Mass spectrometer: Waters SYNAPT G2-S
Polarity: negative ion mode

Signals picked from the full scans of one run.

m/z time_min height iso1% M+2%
355.175 6.22 3.8e2 - -
275.093 6.22 2.8e2 - -
415.160 6.28 1.2e3 - -
289.105 6.28 9.8e2 - -
247.074 6.28 7.6e2 - -
595.270 6.28 7.3e2 - -
538.235 6.28 6.4e2 - -
493.166 6.28 6.2e2 - -
303.084 6.28 5.6e2 - -
437.144 6.28 5.5e2 - -
525.232 6.36 1.1e3 - -
405.175 6.36 1.0e3 - -
407.095 6.36 8.5e2 - -
521.236 6.36 8.1e2 - -
591.163 6.36 5.6e2 - -
545.258 6.36 4.4e2 - -
369.191 6.36 4.1e2 - -
524.217 6.41 1.1e3 - -
547.215 6.41 1.0e3 - -
442.056 6.41 8.3e2 - -
257.175 6.41 8.2e2 - -
501.232 6.41 8.0e2 - -
371.171 6.41 7.2e2 - -
321.132 6.41 6.2e2 - -
351.108 6.41 5.5e2 - -
459.202 6.41 4.9e2 - -
485.203 6.41 3.5e2 - -
381.154 6.49 1.1e3 - -
427.100 6.49 1.1e3 - -
291.122 6.49 1.0e3 - -
471.223 6.49 7.2e2 - -
133.014 6.49 6.6e2 - -
487.216 6.49 6.4e2 - -
325.201 6.49 6.1e2 - -
399.202 6.49 5.3e2 - -
323.148 6.49 5.1e2 - -
376.179 6.49 5.0e2 - -
485.199 6.49 4.8e2 - -
403.096 6.49 4.6e2 - -
393.155 6.49 4.2e2 - -
